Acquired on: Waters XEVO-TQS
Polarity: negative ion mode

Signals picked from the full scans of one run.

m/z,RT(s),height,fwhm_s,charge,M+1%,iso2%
303.900,192,3.4e6,42,-,-,-
303.964,192,3.2e6,16,-,-,-
204.287,192,3.0e6,40,-,-,-
314.782,192,2.9e6,45,-,-,-
207.296,192,2.9e6,29,-,-,-
299.098,192,2.9e6,32,-,-,-
312.990,192,2.8e6,40,-,-,-
294.937,192,2.7e6,34,-,-,-
303.195,192,2.6e6,29,-,-,-
294.425,192,2.4e6,21,-,-,-
217.859,192,2.3e6,16,-,-,-
304.092,192,2.2e6,13,-,-,-
146.411,192,2.1e6,21,-,-,-
293.017,192,2.0e6,18,-,-,-
294.297,192,1.8e6,11,-,-,-
116.704,195,1.3e7,126,-,-,-
204.223,195,7.2e6,45,-,-,-
203.262,195,4.7e6,50,-,-,-
117.281,195,4.5e6,124,-,-,-
303.451,195,4.2e6,24,-,-,-
200.637,195,3.5e6,69,-,-,-
217.795,195,3.5e6,24,-,-,-
294.361,195,3.1e6,24,-,-,-
207.552,195,3.1e6,37,-,-,-
304.028,195,3.0e6,18,-,-,-
301.851,195,2.8e6,26,-,-,-
208.192,195,2.6e6,40,-,-,-
294.873,195,2.2e6,18,-,-,-
301.211,195,2.2e6,24,-,-,-
305.756,195,2.0e6,32,-,-,-
305.372,195,2.0e6,18,-,-,-
127.973,198,4.2e6,13,-,-,-
312.862,198,3.9e6,63,-,-,-
127.781,198,3.7e6,16,-,-,-
146.859,198,3.5e6,84,-,-,-
128.101,198,3.3e6,66,-,-,-
127.588,198,3.2e6,21,-,-,-
478.787,198,2.7e6,58,-,-,-
301.467,198,2.3e6,42,-,-,-
478.723,198,2.1e6,79,-,-,-
203.198,198,2.0e6,45,-,-,-
116.576,200,1.1e7,126,-,-,-
116.384,200,6.3e6,126,-,-,-
283.926,200,5.4e6,37,-,-,-
61.963,200,5.0e6,34,-,-,-
61.707,200,4.4e6,69,-,-,-
256.398,200,4.0e6,55,-,-,-
312.222,200,3.9e6,32,-,-,-
449.661,200,3.3e6,74,-,-,-
150.509,200,2.9e6,124,-,-,-
326.433,200,2.6e6,34,-,-,-
477.699,200,2.4e6,45,-,-,-
134.887,200,2.2e6,13,-,-,-
310.429,200,1.8e6,37,-,-,-
117.089,203,1.3e7,129,-,-,-
325.217,203,1.1e7,42,-,-,-
310.941,203,1.0e7,66,-,-,-
450.302,203,7.2e6,92,-,-,-
338.981,203,6.8e6,34,-,-,-
338.917,203,6.7e6,26,-,-,-
478.275,203,5.4e6,45,-,-,-
478.083,203,5.4e6,37,-,-,-
477.955,203,5.1e6,45,-,-,-
478.531,203,5.1e6,42,-,-,-
478.147,203,4.7e6,40,-,-,-
478.019,203,4.3e6,84,-,-,-
296.666,203,4.3e6,113,-,-,-
477.891,203,4.2e6,53,-,-,-
312.286,203,4.1e6,95,-,-,-
61.643,203,4.0e6,21,-,-,-
61.835,203,3.7e6,53,-,-,-
326.305,203,3.4e6,24,-,-,-
324.513,203,3.3e6,45,-,-,-
61.579,203,3.0e6,45,-,-,-
134.567,203,2.9e6,18,-,-,-
325.665,203,2.8e6,47,-,-,-
325.729,203,2.8e6,26,-,-,-
134.759,203,2.7e6,24,-,-,-
297.370,203,2.2e6,37,-,-,-
479.107,203,2.2e6,37,-,-,-
179.959,203,2.1e6,18,-,-,-
478.851,203,1.6e6,24,-,-,-
254.670,206,1.1e7,32,-,-,-
450.173,206,9.3e6,29,-,-,-
339.173,206,7.7e6,24,-,-,-
450.237,206,7.7e6,84,-,-,-
310.621,206,7.7e6,42,-,-,-
450.109,206,7.6e6,42,-,-,-
450.366,206,7.3e6,74,-,-,-
450.494,206,7.0e6,34,-,-,-
449.725,206,6.7e6,18,-,-,-
284.438,206,4.9e6,29,-,-,-
62.091,206,4.2e6,32,-,-,-
61.899,206,4.2e6,55,-,-,-
284.310,206,4.1e6,97,-,-,-
339.493,206,4.0e6,92,-,-,-
255.886,206,4.0e6,40,-,-,-
256.462,206,3.6e6,63,-,-,-
311.646,206,3.2e6,26,-,-,-
135.015,206,3.1e6,18,-,-,-
326.113,206,2.6e6,34,-,-,-
451.518,206,2.2e6,16,-,-,-
95.064,206,2.2e6,21,-,-,-
451.390,206,2.1e6,69,-,-,-
314.975,206,1.9e6,32,-,-,-
282.646,208,9.4e6,103,-,-,-
310.749,208,9.2e6,42,-,-,-
450.045,208,7.8e6,40,-,-,-
284.182,208,5.9e6,40,-,-,-
283.734,208,5.6e6,66,-,-,-
339.365,208,5.6e6,84,-,-,-
450.558,208,5.5e6,34,-,-,-
256.334,208,4.6e6,34,-,-,-
255.630,208,4.5e6,47,-,-,-
121.314,208,4.5e6,21,-,-,-
296.730,208,4.4e6,79,-,-,-
283.862,208,4.1e6,90,-,-,-
255.758,208,3.0e6,55,-,-,-
325.985,208,2.8e6,63,-,-,-
451.454,208,2.6e6,103,-,-,-
326.241,208,2.1e6,24,-,-,-
95.000,208,1.8e6,29,-,-,-
313.118,208,1.6e6,16,-,-,-
164.914,211,1.4e7,18,-,-,-
164.529,211,1.3e7,13,-,-,-
164.658,211,1.3e7,18,-,-,-
283.542,211,1.2e7,47,-,-,-
121.122,211,7.3e6,18,-,-,-
120.930,211,7.2e6,16,-,-,-
449.981,211,7.2e6,42,-,-,-
121.250,211,6.5e6,21,-,-,-
120.802,211,6.0e6,24,-,-,-
478.595,211,5.2e6,34,-,-,-
477.827,211,4.6e6,69,-,-,-
297.178,211,4.2e6,47,-,-,-
478.467,211,4.0e6,111,-,-,-
120.546,211,3.9e6,21,-,-,-
325.601,211,3.7e6,61,-,-,-
254.542,211,3.2e6,26,-,-,-
326.177,211,3.2e6,61,-,-,-
311.966,211,3.1e6,29,-,-,-
365.227,211,2.5e6,29,-,-,-
256.526,211,2.2e6,63,-,-,-
339.557,211,1.9e6,32,-,-,-
479.043,211,1.7e6,13,-,-,-
310.365,211,1.7e6,21,-,-,-
314.270,211,1.5e6,11,-,-,-
165.234,213,1.1e7,16,-,-,-
324.833,213,9.8e6,37,-,-,-
165.298,213,9.7e6,16,-,-,-
120.994,213,9.1e6,13,-,-,-
120.866,213,8.5e6,13,-,-,-
164.465,213,8.1e6,16,-,-,-
310.685,213,8.0e6,40,-,-,-
121.058,213,7.0e6,21,-,-,-
121.186,213,6.1e6,21,-,-,-
478.211,213,6.1e6,69,-,-,-
120.674,213,6.0e6,16,-,-,-
283.670,213,5.8e6,45,-,-,-
120.738,213,5.0e6,18,-,-,-
165.362,213,4.7e6,16,-,-,-
256.142,213,4.2e6,21,-,-,-
297.050,213,4.2e6,53,-,-,-
120.610,213,4.1e6,24,-,-,-
296.858,213,3.7e6,90,-,-,-
284.566,213,3.3e6,76,-,-,-
179.447,213,2.2e6,53,-,-,-
326.049,213,2.2e6,45,-,-,-
340.197,213,2.1e6,16,-,-,-
337.124,213,2.0e6,18,-,-,-
225.541,213,2.0e6,24,-,-,-
479.427,213,1.2e6,16,-,-,-
116.961,216,1.4e7,129,-,-,-
283.798,216,5.4e6,34,-,-,-
283.990,216,5.3e6,34,-,-,-
477.763,216,4.3e6,26,-,-,-
451.070,216,3.0e6,42,-,-,-
165.426,216,2.9e6,13,-,-,-
451.326,216,2.6e6,61,-,-,-
120.482,216,2.6e6,13,-,-,-
479.235,216,2.4e6,16,-,-,-
478.915,216,2.3e6,18,-,-,-
165.746,216,2.2e6,11,-,-,-
479.171,216,2.0e6,58,-,-,-
269.202,216,1.9e6,21,-,-,-
255.502,219,1.2e7,45,-,-,-
339.109,219,6.4e6,50,-,-,-
449.853,219,6.0e6,90,-,-,-
284.118,219,4.9e6,55,-,-,-
283.606,221,8.0e6,95,-,-,-
284.246,221,6.7e6,32,-,-,-
62.155,221,4.0e6,63,-,-,-
256.270,221,4.0e6,66,-,-,-
146.603,221,3.4e6,82,-,-,-
127.588,221,2.5e6,50,-,-,-
62.027,224,4.7e6,45,-,-,-
61.771,224,4.5e6,45,-,-,-
61.515,224,3.5e6,18,-,-,-
311.838,224,2.8e6,32,-,-,-
150.957,229,5.4e6,129,-,-,-
